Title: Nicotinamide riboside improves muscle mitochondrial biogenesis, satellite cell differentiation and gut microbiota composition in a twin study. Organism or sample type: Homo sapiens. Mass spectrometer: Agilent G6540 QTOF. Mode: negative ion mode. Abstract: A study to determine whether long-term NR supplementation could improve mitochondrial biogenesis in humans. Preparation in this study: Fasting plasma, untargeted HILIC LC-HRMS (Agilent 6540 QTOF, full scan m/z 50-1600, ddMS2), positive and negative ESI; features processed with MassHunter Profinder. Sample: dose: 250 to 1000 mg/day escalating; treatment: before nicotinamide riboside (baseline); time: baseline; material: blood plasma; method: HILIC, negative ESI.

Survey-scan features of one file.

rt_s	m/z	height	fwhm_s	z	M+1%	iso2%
301	280.979	9.7e2	4	-	-	-
301	468.995	8.9e2	16	-	-	-
301	655.001	8.6e2	34	-	-	-
301	394.983	8.6e2	27	-	-	-
301	354.994	8.3e2	6	-	-	-
301	341.001	8.1e2	7	-	-	-
301	442.995	7.9e2	12	-	-	-
301	392.990	7.8e2	9	-	-	-
302	418.996	9.9e2	9	-	-	-
302	599.006	9.2e2	10	-	-	-
302	346.995	8.7e2	12	-	-	-
302	707.004	8.1e2	34	-	-	-
302	642.997	7.8e2	9	-	-	-
302	685.002	7.8e2	20	-	-	-
302	416.996	7.7e2	9	-	-	-
302	362.995	7.7e2	6	-	-	-
303	503.001	7.7e2	8	-	-	-
304	614.997	8.6e2	28	-	-	-
304	296.997	8.5e2	27	-	-	-
305	737.005	7.9e2	12	-	-	-
307	394.987	8.4e2	7	-	-	-
307	398.991	9.6e2	4	-	-	-
307	426.984	9.6e2	7	-	-	-
307	680.999	7.9e2	7	-	-	-
308	452.998	9.2e2	40	-	-	-
309	382.993	9.9e2	6	-	-	-
309	444.987	9.0e2	31	-	-	-
309	612.991	8.6e2	7	-	-	-
309	306.999	8.4e2	6	-	-	-
309	102.957	7.8e2	17	-	-	-
310	545.000	1.0e3	5	-	-	-
310	362.992	8.3e2	4	-	-	-
310	522.998	1.0e3	18	-	-	-
310	454.997	9.1e2	6	-	-	-
310	565.000	8.7e2	19	-	-	-
310	256.986	8.2e2	8	-	-	-
310	470.997	8.2e2	31	-	-	-
311	268.988	1.1e3	22	-	-	-
311	350.990	1.0e3	13	-	-	-
311	341.004	9.8e2	5	-	-	-
311	372.997	8.8e2	13	-	-	-
311	412.994	8.4e2	3	-	-	-
311	538.995	8.1e2	31	-	-	-
311	302.989	8.1e2	5	-	-	-
311	574.997	7.8e2	38	-	-	-
312	320.999	9.3e2	23	-	-	-
312	487.000	8.9e2	23	-	-	-
312	596.999	7.8e2	7	-	-	-
312	394.981	9.7e2	4	-	-	-
312	438.999	9.6e2	8	-	-	-
312	464.999	9.3e2	40	-	-	-
312	286.993	8.9e2	20	-	-	-
312	665.005	8.3e2	7	-	-	-
312	222.985	7.8e2	12	-	-	-
313	536.999	9.9e2	18	-	-	-
313	418.996	9.8e2	3	-	-	-
313	791.006	7.8e2	11	-	-	-
313	526.997	9.9e2	5	-	-	-
313	413.001	9.6e2	9	-	-	-
313	683.000	8.2e2	17	-	-	-
313	561.001	7.8e2	15	-	-	-
314	473.000	1.1e3	35	-	-	-
314	322.994	9.9e2	10	-	-	-
314	304.990	9.8e2	14	-	-	-
314	300.993	9.2e2	34	-	-	-
314	555.006	8.9e2	18	-	-	-
314	480.997	8.7e2	16	-	-	-
314	386.992	8.3e2	37	-	-	-
314	781.004	8.3e2	3	-	-	-
314	482.998	8.2e2	20	-	-	-
314	406.990	8.0e2	6	-	-	-
315	248.054	1.1e3	2	-	-	-
315	418.992	1.0e3	4	-	-	-
315	400.991	1.0e3	12	-	-	-
315	434.992	1.0e3	2	-	-	-
315	340.998	1.0e3	6	-	-	-
315	424.987	9.7e2	7	-	-	-
315	420.991	8.6e2	10	-	-	-
315	430.994	8.3e2	20	-	-	-
315	484.998	8.2e2	7	-	-	-
315	524.991	7.9e2	17	-	-	-
315	511.000	1.0e3	20	-	-	-
315	533.003	9.5e2	11	-	-	-
315	336.989	9.5e2	7	-	-	-
315	450.995	9.3e2	15	-	-	-
315	416.999	9.0e2	20	-	-	-
315	334.993	9.0e2	47	-	-	-
315	581.000	8.8e2	17	-	-	-
315	314.992	8.6e2	23	-	-	-
315	384.991	8.6e2	6	-	-	-
315	520.995	8.3e2	9	-	-	-
315	568.998	8.2e2	18	-	-	-
315	599.002	8.2e2	23	-	-	-
315	658.994	8.1e2	9	-	-	-
315	529.002	8.1e2	7	-	-	-
315	601.003	8.1e2	9	-	-	-
315	558.986	8.0e2	10	-	-	-
315	396.994	7.9e2	9	-	-	-
316	280.982	9.1e2	12	-	-	-
316	694.988	8.8e2	13	-	-	-
316	620.999	8.7e2	15	-	-	-
316	254.987	8.1e2	5	-	-	-
316	456.996	7.8e2	4	-	-	-
316	591.000	7.6e2	26	-	-	-
317	356.992	9.8e2	5	-	-	-
317	312.994	9.5e2	7	-	-	-
317	685.002	9.1e2	16	-	-	-
317	851.012	8.8e2	7	-	-	-
317	288.995	8.6e2	4	-	-	-
317	636.998	8.3e2	19	-	-	-
317	502.997	1.1e3	12	-	-	-
317	368.994	1.1e3	25	-	-	-
317	508.994	1.1e3	20	-	-	-
317	729.002	8.9e2	28	-	-	-
318	510.987	1.1e3	6	-	-	-
318	402.996	9.9e2	15	-	-	-
318	406.997	9.0e2	13	-	-	-
318	605.001	9.0e2	32	-	-	-
318	442.993	8.5e2	9	-	-	-
318	651.006	8.2e2	8	-	-	-
318	410.991	7.8e2	15	-	-	-
318	284.997	1.0e3	9	-	-	-
318	318.990	9.9e2	15	-	-	-
318	242.989	8.6e2	22	-	-	-
318	517.001	8.2e2	35	-	-	-
318	192.990	8.0e2	21	-	-	-
319	306.999	1.1e3	17	-	-	-
319	342.990	1.0e3	14	-	-	-
319	291.004	9.9e2	7	-	-	-
319	563.003	7.6e2	4	-	-	-
320	505.000	9.8e2	33	-	-	-
320	522.998	9.7e2	57	-	-	-
320	494.987	9.2e2	10	-	-	-
320	679.000	8.1e2	21	-	-	-
320	623.007	8.0e2	7	-	-	-
320	295.054	7.9e2	15	-	-	-
320	394.988	1.0e3	6	-	-	-
320	633.000	9.9e2	19	-	-	-
320	240.992	9.7e2	23	-	-	-
320	547.000	8.1e2	32	-	-	-
320	498.995	7.9e2	5	-	-	-
320	607.001	7.8e2	15	-	-	-
321	101.024	1.2e3	14	-	-	-
321	501.000	1.1e3	4	-	-	-
321	655.000	9.7e2	15	-	-	-
321	550.996	9.6e2	21	-	-	-
321	444.982	9.0e2	15	-	-	-
321	544.992	8.5e2	10	-	-	-
321	298.995	8.1e2	13	-	-	-
321	642.994	8.0e2	7	-	-	-
321	548.995	7.7e2	6	-	-	-
321	71.014	1.2e3	12	-	-	-
321	94.995	1.1e3	15	-	-	-
321	396.990	9.3e2	9	-	-	-
321	227.066	9.0e2	7	-	-	-
321	370.999	8.3e2	10	-	-	-
321	584.993	8.3e2	9	-	-	-
322	418.995	1.2e3	15	-	-	-
322	438.996	9.7e2	12	-	-	-
322	458.999	9.7e2	6	-	-	-
322	617.000	8.9e2	25	-	-	-
322	180.973	8.9e2	9	-	-	-
323	61.989	1.1e3	15	-	-	-
323	423.003	1.1e3	22	-	-	-
323	567.001	9.9e2	19	-	-	-
323	102.957	8.6e2	11	-	-	-
323	454.998	8.2e2	7	-	-	-
323	717.005	7.9e2	6	-	-	-
323	336.994	1.1e3	12	-	-	-
323	356.996	1.1e3	24	-	-	-
323	436.998	1.1e3	16	-	-	-
323	320.999	1.0e3	9	-	-	-
323	420.998	9.6e2	19	-	-	-
323	307.082	9.4e2	7	-	-	-
323	322.993	9.3e2	12	-	-	-
323	434.997	9.2e2	23	-	-	-
323	368.109	9.2e2	13	-	-	-
323	600.997	9.0e2	6	-	-	-
323	460.996	8.1e2	14	-	-	-
323	366.998	7.9e2	14	-	-	-
323	620.997	7.8e2	6	-	-	-
324	394.984	1.0e3	10	-	-	-
324	594.998	8.3e2	9	-	-	-
324	480.997	7.7e2	8	-	-	-
324	379.000	1.0e3	7	-	-	-
324	259.001	1.0e3	13	-	-	-
324	262.994	9.6e2	25	-	-	-
325	455.000	8.0e2	7	-	-	-
325	520.995	7.8e2	12	-	-	-
326	386.993	1.1e3	10	-	-	-
326	348.992	9.7e2	25	-	-	-
326	280.983	9.5e2	11	-	-	-
326	131.035	9.2e2	13	-	-	-
326	583.000	9.0e2	23	-	-	-
326	400.995	8.9e2	13	-	-	-
326	667.005	8.7e2	7	-	-	-
326	412.991	8.5e2	10	-	-	-
326	538.996	8.4e2	9	-	-	-
326	242.052	8.3e2	12	-	-	-
326	238.995	8.3e2	7	-	-	-
326	376.994	1.1e3	6	-	-	-
326	450.999	1.0e3	10	-	-	-
326	464.997	9.6e2	9	-	-	-
326	250.996	8.7e2	5	-	-	-
326	118.993	8.4e2	23	-	-	-
326	733.001	7.8e2	40	-	-	-
326	316.992	7.8e2	3	-	-	-
326	572.992	7.7e2	18	-	-	-
327	462.997	9.2e2	28	-	-	-
327	629.006	7.8e2	17	-	-	-
327	176.998	7.6e2	20	-	-	-
328	524.999	8.9e2	14	-	-	-
328	398.991	8.5e2	7	-	-	-
328	615.000	9.7e2	23	-	-	-
328	384.993	9.6e2	12	-	-	-
328	364.988	8.0e2	6	-	-	-
328	291.005	7.7e2	12	-	-	-
328	769.002	7.7e2	24	-	-	-
329	456.993	9.3e2	25	-	-	-
330	518.990	9.9e2	19	-	-	-
330	356.992	9.5e2	5	-	-	-
330	815.013	8.6e2	4	-	-	-
330	836.998	8.4e2	8	-	-	-
330	567.002	8.2e2	12	-	-	-
330	777.007	7.9e2	6	-	-	-
330	474.990	7.8e2	6	-	-	-
331	338.992	1.1e3	6	-	-	-
331	418.001	1.0e3	4	-	-	-
331	188.982	8.6e2	2	-	-	-
331	586.999	8.1e2	18	-	-	-
331	585.001	8.1e2	4	-	-	-
331	511.002	7.6e2	6	-	-	-
331	191.995	9.0e2	4	-	-	-
331	259.983	8.0e2	4	-	-	-
332	565.002	1.0e3	12	-	-	-
332	312.990	7.8e2	8	-	-	-
333	356.997	1.0e3	23	-	-	-
333	338.996	8.3e2	6	-	-	-
333	423.004	8.0e2	5	-	-	-
333	488.996	7.9e2	10	-	-	-
333	334.990	7.6e2	5	-	-	-
334	569.007	9.8e2	3	-	-	-
334	464.998	9.1e2	3	-	-	-
334	519.003	8.0e2	6	-	-	-
334	333.000	8.1e2	8	-	-	-
336	338.988	8.8e2	2	-	-	-
336	350.994	8.8e2	14	-	-	-
336	678.997	8.2e2	8	-	-	-
337	384.936	1.0e3	2	-	-	-
339	500.995	8.2e2	23	-	-	-
339	370.996	7.8e2	13	-	-	-
339	596.995	7.7e2	9	-	-	-
339	521.001	1.1e3	16	-	-	-
339	492.997	8.4e2	15	-	-	-
339	490.999	8.1e2	11	-	-	-
340	483.000	9.1e2	7	-	-	-
340	648.999	8.6e2	22	-	-	-
340	426.984	8.2e2	8	-	-	-
340	637.002	7.9e2	13	-	-	-
340	374.987	8.1e2	9	-	-	-
340	392.992	8.0e2	7	-	-	-
342	498.995	9.0e2	17	-	-	-
342	508.997	9.8e2	10	-	-	-
342	300.996	8.7e2	4	-	-	-
343	368.997	1.1e3	5	-	-	-
343	350.993	9.8e2	9	-	-	-
343	338.988	8.5e2	4	-	-	-
343	366.995	8.0e2	2	-	-	-
343	382.996	7.7e2	7	-	-	-
343	394.988	8.8e2	21	-	-	-
343	474.991	8.3e2	23	-	-	-
343	573.000	8.0e2	10	-	-	-
344	130.062	1.1e3	2	-	-	-
344	418.994	1.1e3	18	-	-	-
344	428.994	8.7e2	7	-	-	-
345	833.005	7.7e2	12	-	-	-
345	438.994	9.6e2	9	-	-	-
345	314.991	9.3e2	11	-	-	-
345	322.997	8.0e2	12	-	-	-
346	676.994	8.2e2	7	-	-	-
346	534.998	8.1e2	51	-	-	-
347	374.990	9.4e2	7	-	-	-
347	386.995	9.1e2	9	-	-	-
347	423.001	9.1e2	28	-	-	-
347	435.001	8.7e2	14	-	-	-
347	569.012	8.6e2	4	-	-	-
347	339.000	8.6e2	5	-	-	-
347	378.996	7.9e2	8	-	-	-
347	262.994	7.8e2	16	-	-	-
347	410.991	7.8e2	18	-	-	-
347	512.999	7.7e2	13	-	-	-
348	368.996	1.1e3	7	-	-	-
348	318.985	1.0e3	13	-	-	-
348	296.999	1.0e3	12	-	-	-
348	440.996	1.0e3	42	-	-	-
348	546.995	1.0e3	6	-	-	-
348	470.999	1.0e3	6	-	-	-
348	432.996	9.5e2	42	-	-	-
348	406.994	9.3e2	21	-	-	-
348	667.002	9.1e2	8	-	-	-
348	727.012	8.9e2	4	-	-	-
348	388.997	8.8e2	13	-	-	-
348	468.996	8.6e2	15	-	-	-
348	489.000	8.6e2	14	-	-	-
348	446.996	8.3e2	4	-	-	-
348	404.996	8.1e2	5	-	-	-
348	589.001	7.7e2	6	-	-	-
348	537.002	7.6e2	21	-	-	-
348	532.998	1.1e3	29	-	-	-
348	322.990	9.9e2	4	-	-	-
348	544.994	8.9e2	29	-	-	-
348	579.000	8.9e2	26	-	-	-
348	436.997	8.7e2	20	-	-	-
348	629.005	8.7e2	12	-	-	-
348	490.993	8.3e2	10	-	-	-
348	402.998	8.2e2	12	-	-	-
348	228.992	8.1e2	13	-	-	-
349	384.994	9.5e2	13	-	-	-
349	505.001	9.3e2	21	-	-	-
349	554.998	9.2e2	31	-	-	-
349	444.993	8.5e2	18	-	-	-
349	400.993	7.7e2	35	-	-	-
349	518.991	7.6e2	7	-	-	-
350	450.997	9.0e2	9	-	-	-
350	625.001	8.2e2	7	-	-	-
350	709.005	7.9e2	14	-	-	-
350	592.995	8.3e2	4	-	-	-
350	604.999	7.6e2	10	-	-	-
351	619.000	9.0e2	24	-	-	-
351	597.004	8.8e2	21	-	-	-
351	584.995	8.5e2	23	-	-	-
351	135.030	8.2e2	10	-	-	-
351	622.999	8.2e2	15	-	-	-
351	360.991	7.8e2	9	-	-	-
351	332.994	7.7e2	5	-	-	-
351	652.993	7.7e2	15	-	-	-
353	259.001	9.7e2	12	-	-	-
353	430.998	9.3e2	7	-	-	-
353	508.992	8.4e2	15	-	-	-
353	542.994	8.1e2	23	-	-	-
353	580.999	8.0e2	9	-	-	-
353	511.000	7.8e2	19	-	-	-
353	640.997	7.6e2	4	-	-	-
353	294.984	1.1e3	3	-	-	-
353	572.995	7.9e2	20	-	-	-
353	478.998	7.9e2	7	-	-	-
354	344.982	9.9e2	4	-	-	-
354	321.000	8.1e2	7	-	-	-
354	305.002	8.7e2	4	-	-	-
354	370.996	8.6e2	28	-	-	-
354	400.999	8.4e2	6	-	-	-
355	438.999	9.0e2	5	-	-	-
355	472.995	8.1e2	6	-	-	-
355	500.996	7.7e2	13	-	-	-
356	336.996	1.0e3	9	-	-	-
356	441.001	8.3e2	10	-	-	-
356	298.994	8.2e2	25	-	-	-
356	614.999	8.2e2	46	-	-	-
356	548.998	7.9e2	17	-	-	-
356	687.004	7.9e2	39	-	-	-
356	665.000	7.9e2	21	-	-	-
356	186.039	1.0e3	2	-	-	-
357	499.000	9.7e2	4	-	-	-
357	482.995	9.5e2	7	-	-	-
357	180.988	9.5e2	5	-	-	-
357	682.999	9.3e2	7	-	-	-
357	302.990	8.9e2	23	-	-	-
357	307.000	8.8e2	12	-	-	-
357	593.001	7.9e2	9	-	-	-
358	470.992	8.3e2	18	-	-	-
359	374.992	1.2e3	18	-	-	-
359	300.993	9.2e2	17	-	-	-
359	590.998	8.9e2	10	-	-	-
359	314.990	8.8e2	17	-	-	-
359	324.990	8.5e2	10	-	-	-
359	318.989	8.4e2	6	-	-	-
360	466.990	8.8e2	4	-	-	-
360	488.996	8.8e2	23	-	-	-
360	366.995	8.1e2	5	-	-	-
361	341.003	8.0e2	6	-	-	-
361	473.001	1.0e3	4	-	-	-
361	485.002	8.4e2	16	-	-	-
361	430.999	7.6e2	6	-	-	-
362	613.003	7.7e2	26	-	-	-
363	248.961	9.6e2	7	-	-	-
363	382.994	8.5e2	19	-	-	-
363	342.988	7.7e2	8	-	-	-
364	368.992	8.6e2	9	-	-	-
364	536.998	7.7e2	24	-	-	-
364	454.999	7.6e2	7	-	-	-
364	356.995	1.1e3	7	-	-	-
364	452.994	9.6e2	45	-	-	-
364	180.989	8.7e2	5	-	-	-
364	567.007	8.1e2	10	-	-	-
364	773.012	8.0e2	15	-	-	-
364	446.998	7.7e2	13	-	-	-
364	581.003	7.6e2	5	-	-	-
365	318.986	8.8e2	9	-	-	-
365	552.993	8.6e2	21	-	-	-
365	583.000	8.3e2	4	-	-	-
